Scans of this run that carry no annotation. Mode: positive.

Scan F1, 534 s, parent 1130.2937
    207.0342 1
    223.0653 1
    266.9992 1
    281.0509 3
    297.0812 1
    341.0203 3
    355.0706 11
    371.1013 14
    415.0348 1
    429.0890 6
    445.1172 9
    503.1061 1
    519.1358 2
    1130.2959 100

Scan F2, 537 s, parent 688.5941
    89.0619 1
    133.0908 4
    175.0927 2
    177.1104 4
    369.3490 9
    370.3563 4
    432.3474 2
    503.2998 12
    503.3192 5
    670.6450 8
    671.4883 5
    671.5601 6
    671.6013 7
    671.6452 1
    688.5927 100

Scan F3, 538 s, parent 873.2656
    59.0637 2
    184.0745 14
    186.0818 2
    599.4537 6
    600.4995 3
    785.5793 4
    786.5374 2
    786.5969 100
    814.5724 3
    815.6963 13
    838.6893 5
    851.6917 5
    855.7228 4
    856.6605 2
    856.7243 4
    873.2684 83

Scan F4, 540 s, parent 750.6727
    88.0783 1
    88.1137 21
    369.3470 1
    397.3795 1
    432.3467 1
    633.6328 1
    651.6508 1
    709.3812 9
    715.7016 1
    750.6705 100

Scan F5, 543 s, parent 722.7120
    59.0629 25
    88.1132 4
    263.2391 3
    369.3526 8
    423.3490 12
    425.3625 43
    435.3571 4
    437.3570 7
    439.3817 4
    449.3622 20
    451.3700 5
    463.3779 17
    465.3915 5
    477.3902 10
    491.4123 6
    505.4206 5
    507.4487 2
    533.4637 3
    547.4702 8
    561.4871 13
    575.5020 20
    589.5217 8
    603.5452 3
    607.5640 4
    607.5850 3
    635.6555 2
    646.6404 4
    687.5890 4
    687.6205 3
    704.6823 12
    704.7053 3
    705.5149 2
    705.5989 3
    722.7084 100

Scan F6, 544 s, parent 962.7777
    285.2191 2
    309.2242 3
    339.2924 2
    599.5021 7
    600.5095 2
    601.5179 45
    623.4987 5
    625.5176 15
    627.5355 2
    645.4861 4
    647.4984 5
    902.6238 2
    904.7167 2
    909.7452 1
    927.7440 53
    944.7537 1
    962.7689 100

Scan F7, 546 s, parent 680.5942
    59.0631 4
    161.1334 2
    257.2223 3
    259.2408 2
    277.2185 2
    365.3156 4
    367.3163 2
    367.3370 30
    369.3508 81
    383.3299 2
    439.2080 4
    495.2579 17
    551.3267 21
    607.3887 25
    645.5650 41
    662.6003 4
    662.6481 3
    662.6798 12
    663.4529 100
    663.5793 4

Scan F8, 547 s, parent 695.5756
    161.1333 1
    243.2094 1
    309.2398 3
    327.2416 6
    369.3511 41
    580.5378 57
    695.5795 100

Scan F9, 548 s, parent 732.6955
    88.1138 15
    89.0593 1
    133.0816 1
    133.0961 1
    137.1344 2
    147.1154 1
    149.1338 2
    161.1316 3
    163.1466 2
    179.1759 1
    184.0720 13
    185.0812 1
    221.1348 1
    234.2354 2
    235.2417 2
    243.2137 2
    247.2402 1
    257.2203 1
    287.2624 1
    328.2333 3
    367.3310 2
    368.3437 2
    369.3514 23
    370.3541 41
    371.3569 24
    435.3916 2
    547.3340 8
    697.5565 4
    697.5848 18
    697.6326 2
    714.6107 2
    715.5259 1
    730.2194 2
    732.6970 100

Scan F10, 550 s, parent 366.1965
    84.0849 2
    85.0389 3
    88.1131 62
    142.0921 2
    149.0187 6
    181.0606 13
    201.0506 10
    223.1082 7
    279.0912 100
    324.9845 5
    331.2597 7
    331.2790 5
    349.2061 3
    366.1971 44

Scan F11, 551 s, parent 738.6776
    59.0627 3
    74.0979 5
    183.1737 2
    264.2398 3
    437.3668 3
    438.3661 8
    439.3755 28
    440.3820 61
    441.3849 44
    464.3825 4
    465.3888 6
    466.4008 6
    467.4008 5
    491.4068 5
    492.4098 15
    493.4172 15
    494.4271 4
    495.4410 3
    519.4408 20
    520.4438 70
    521.4471 100
    523.4604 2
    547.4795 3
    548.4737 11
    549.4805 18
    551.4896 3
    575.5024 2
    576.5078 3
    577.5136 9
    680.6111 2
    680.6326 4
    721.6340 4

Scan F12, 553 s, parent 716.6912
    59.0634 24
    369.3489 1
    698.6964 1
    699.5973 1
    716.6915 100

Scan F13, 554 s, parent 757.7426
    83.0866 1
    100.1131 22
    184.0724 1
    337.2422 5
    338.2454 4
    637.5158 1
    696.5875 1
    697.5898 16
    757.7418 100

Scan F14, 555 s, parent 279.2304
    57.0730 2
    67.0593 3
    81.0739 5
    88.1140 10
    95.0849 4
    98.9765 51
    121.0275 4
    149.0233 100
    149.1320 2
    158.9972 43
    159.0334 23
    173.0508 4
    173.1283 2
    183.0368 4
    201.0472 50
    205.0858 10
    209.1582 3
    219.0162 4
    219.0538 13
    219.0899 6
    262.2441 3
    279.2325 25

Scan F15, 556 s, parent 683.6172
    161.1326 2
    279.2329 3
    367.3375 13
    368.3391 24
    369.3517 63
    370.3550 100
    648.5801 37
    683.6247 26

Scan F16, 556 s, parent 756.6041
    184.0741 4
    337.2399 9
    397.2957 2
    524.4612 1
    551.5032 1
    696.5895 19
    697.4795 1
    756.6016 100

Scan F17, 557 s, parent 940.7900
    311.2344 3
    575.5013 5
    577.5164 11
    578.5236 4
    579.5208 4
    601.5211 3
    603.5338 18
    621.4865 3
    623.4980 14
    625.5186 4
    649.5136 10
    887.7473 2
    905.7568 100
    922.7867 3
    940.7894 70

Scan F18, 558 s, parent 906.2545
    147.0649 1
    184.0725 4
    207.0325 1
    221.0841 3
    266.9987 1
    281.0510 4
    295.1020 1
    341.0166 5
    355.0684 14
    369.1224 1
    400.9865 1
    415.0348 1
    429.0885 18
    489.0513 1
    503.1051 2
    577.1267 1
    578.5189 1
    632.4931 1
    651.1412 1
    889.2283 1
    906.2572 100

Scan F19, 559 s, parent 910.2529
    88.1130 1
    221.0835 1
    222.0867 1
    223.0808 1
    281.0490 2
    282.0486 1
    283.0450 1
    297.0951 1
    341.0154 2
    343.0176 2
    355.0711 3
    356.0665 2
    357.0671 5
    358.0675 2
    359.0624 1
    429.0879 3
    430.0859 3
    431.0846 8
    432.0836 3
    433.0862 2
    505.1086 2
    575.4981 2
    597.4896 6
    598.4905 12
    599.5002 12
    600.5064 12
    601.5122 5
    612.4803 1
    613.4781 3
    637.4763 1
    809.5980 1
    852.6916 1
    875.7155 2
    892.7125 5
    893.7179 11
    910.2542 100

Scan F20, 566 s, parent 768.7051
    74.0979 30
    95.0875 4
    121.1019 4
    123.1159 4
    135.1154 6
    149.1331 10
    151.0760 36
    163.1474 7
    175.1456 5
    177.1639 8
    184.0717 16
    191.1067 30
    191.1798 6
    203.1757 6
    205.1208 17
    217.1948 5
    219.1377 8
    259.2391 6
    287.1980 6
    355.2536 4
    369.3427 7
    383.2878 5
    395.3011 5
    397.3106 13
    397.3905 6
    409.3895 5
    465.3805 8
    477.4497 6
    517.4116 4
    531.4091 4
    533.4313 7
    579.5391 4
    587.5353 5
    601.4966 9
    669.5640 10
    751.6380 100

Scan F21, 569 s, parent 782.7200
    88.1131 26
    184.0727 53
    523.4700 2
    551.4991 10
    599.4968 4
    723.4932 8
    782.7150 100

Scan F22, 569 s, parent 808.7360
    88.0758 1
    88.1134 36
    184.0723 3
    521.4594 1
    523.4725 2
    535.4338 1
    549.4871 8
    577.5167 33
    625.5150 2
    749.5103 2
    791.6676 1
    808.7305 100

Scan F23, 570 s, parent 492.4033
    102.1288 100
    251.0448 3
    307.1052 4
    325.2155 2
    363.1726 14
    391.2777 3
    419.2301 8
    475.2949 10
    492.4064 50

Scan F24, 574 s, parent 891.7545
    545.4547 2
    546.4596 4
    569.4532 2
    570.4583 2
    571.4742 1
    572.4766 2
    575.5063 1
    576.5016 1
    577.5180 6
    578.5217 10
    589.4811 1
    590.4822 1
    591.4995 10
    592.5009 22
    594.4626 1
    594.5150 2
    595.4660 1
    596.4722 1
    603.5304 3
    604.5355 8
    617.5109 7
    618.5153 16
    620.5325 1
    624.5027 1
    646.4902 1
    648.5100 1
    856.7047 1
    856.7493 1
    874.7525 12
    891.7588 100

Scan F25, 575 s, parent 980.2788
    147.0652 1
    207.0336 1
    221.0843 3
    281.0506 7
    291.2313 1
    295.1018 1
    341.0167 3
    355.0695 7
    369.1221 1
    415.0353 1
    429.0875 11
    503.1059 9
    655.4899 1
    963.2441 2
    963.7251 15
    980.2746 100

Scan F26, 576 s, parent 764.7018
    263.2361 3
    313.2743 2
    463.3768 20
    465.3933 70
    467.4084 87
    491.4087 100
    493.4220 23
    495.4414 10
    519.4390 24
    521.4559 11
    523.4703 8
    547.4720 23
    549.4868 37
    551.5049 3
    575.5013 47
    577.5173 72
    579.5323 4
    603.5331 26
    747.6470 6

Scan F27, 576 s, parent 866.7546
    161.1322 4
    241.1941 3
    243.2098 4
    259.2061 6
    261.2203 6
    263.2347 4
    287.2371 3
    311.2563 8
    335.2572 4
    337.2744 11
    519.4398 10
    545.4563 44
    547.4714 23
    551.5029 18
    567.4395 11
    569.4562 71
    571.4715 95
    573.4872 81
    577.5180 3
    593.4565 6
    593.5116 37
    595.4702 65
    597.4866 30
    599.5027 26
    601.5177 7
    621.4872 6
    623.5029 11
    649.5217 7
    831.6866 9
    849.6962 100

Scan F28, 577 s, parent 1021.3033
    59.0626 4
    184.0706 1
    819.6707 1
    821.6754 1
    823.6663 2
    921.7201 4
    921.7726 2
    1002.8552 1
    1002.8909 1
    1021.3030 100

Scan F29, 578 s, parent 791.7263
    243.2114 4
    261.2200 10
    262.2231 6
    313.2709 4
    468.4117 4
    489.3914 4
    490.3931 8
    491.4059 28
    492.4131 43
    493.4245 39
    494.4275 66
    495.4404 61
    496.4433 100
    517.4255 43
    518.4271 100
    519.4391 11
    520.4443 24
    521.4529 6
    522.4602 11
    545.4556 21
    546.4590 53
    547.4699 8
    548.4706 19
    550.4882 9
    573.4888 30
    574.4901 87
    575.5015 27
    576.5062 70
    578.5188 5
    601.5162 8
    602.5198 35
    603.5284 5
    604.5361 21
    756.6586 15
    774.6668 51
    789.1700 4

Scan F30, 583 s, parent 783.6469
    59.0638 3
    184.0727 19
    185.0753 3
    467.4101 1
    495.4337 1
    523.4731 1
    600.5077 2
    724.4877 2
    781.0934 1
    783.6407 100

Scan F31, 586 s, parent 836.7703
    88.1138 42
    523.4733 2
    549.4861 7
    551.5013 2
    563.4658 1
    575.5019 1
    577.5173 22
    605.5456 2
    819.7033 1
    834.0875 1
    836.7623 100

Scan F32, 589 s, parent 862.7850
    88.1140 40
    547.4702 1
    549.4876 6
    551.4999 1
    563.4648 1
    575.5048 24
    577.5195 9
    589.4778 1
    603.5358 14
    845.7242 3
    862.7789 100

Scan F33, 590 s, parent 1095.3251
    59.0611 4
    355.0691 5
    1095.3173 100

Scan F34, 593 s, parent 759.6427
    184.0733 61
    185.0765 9
    759.6434 100

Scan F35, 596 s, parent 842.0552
    88.1189 11
    102.1320 11
    184.0681 4
    184.0795 15
    203.1727 5
    205.1555 16
    213.1522 12
    231.1754 20
    287.2332 19
    313.2716 17
    521.4557 61
    541.4180 4
    543.4412 19
    543.4659 4
    545.4313 19
    545.4639 23
    547.4710 58
    549.4909 23
    551.5157 8
    569.4402 12
    569.4642 29
    571.4649 76
    573.4756 12
    575.4981 100
    577.4996 33
    577.5262 35
    596.5224 16
    597.4857 18
    599.4987 47
    601.5279 36
    603.5312 72
    743.0254 9
    784.5561 23
    823.7571 19
    825.6901 41
    825.7175 36

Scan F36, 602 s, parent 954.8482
    60.0824 1
    74.0983 1
    100.1145 1
    101.1092 1
    102.1281 22
    342.0190 1
    355.0684 1
    357.0700 1
    371.0977 1
    373.0930 1
    429.0851 1
    430.0827 1
    561.4823 1
    623.3024 1
    937.7572 1
    954.8420 100

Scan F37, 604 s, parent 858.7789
    261.2213 4
    263.2372 4
    299.2578 2
    337.2741 3
    559.4726 27
    561.4876 100
    563.5037 33
    571.4722 2
    573.4874 18
    575.5036 12
    577.5176 2
    585.4875 21
    587.5033 12
    589.5162 2
    599.5040 72
    601.5184 22
    823.7175 6
    841.7288 43

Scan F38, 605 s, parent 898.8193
    261.2210 3
    262.2244 3
    263.2353 2
    287.2364 3
    288.2392 3
    313.2693 3
    337.2736 3
    338.2755 3
    339.2863 5
    340.2920 4
    549.4836 5
    550.4884 8
    551.4917 7
    574.4902 5
    575.4988 20
    576.5052 43
    577.5093 43
    597.4841 11
    598.4896 35
    599.4955 55
    600.5052 45
    601.5107 68
    602.5217 41
    603.5252 46
    604.5336 7
    605.5387 8
    623.5009 4
    624.5046 15
    625.5089 23
    626.5215 8
    627.5240 12
    652.5367 3
    653.5397 4
    863.7385 11
    881.7483 100
    895.8920 3

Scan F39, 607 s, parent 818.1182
    125.0061 2
    184.0721 69
    185.0752 9
    186.0756 14
    518.5274 65
    519.4376 55
    519.4528 12
    520.5472 24
    521.4483 66
    523.4634 41
    545.4579 39
    545.4762 5
    547.4650 36
    573.4770 10
    573.5006 10
    575.5005 24
    575.5220 15
    577.5240 46
    579.5258 33
    579.5535 19
    601.5026 38
    601.5288 34
    760.6158 6
    800.7778 100
    801.6961 18

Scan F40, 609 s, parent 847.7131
    261.2217 2
    263.2378 5
    264.2411 2
    313.2746 4
    524.4761 2
    546.4580 2
    547.4724 37
    548.4756 61
    549.4873 67
    550.4901 99
    551.5034 12
    552.5076 24
    573.4877 61
    574.4905 100
    575.5031 45
    576.5055 80
    577.5200 5
    578.5234 11
    601.5187 28
    602.5228 66
    603.5362 5
    604.5374 6
    812.7210 8
    830.7317 38
    845.0383 3

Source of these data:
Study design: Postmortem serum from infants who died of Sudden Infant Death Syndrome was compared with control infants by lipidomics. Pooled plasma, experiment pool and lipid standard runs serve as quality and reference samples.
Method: positive mode
Run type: pooled QC
Project: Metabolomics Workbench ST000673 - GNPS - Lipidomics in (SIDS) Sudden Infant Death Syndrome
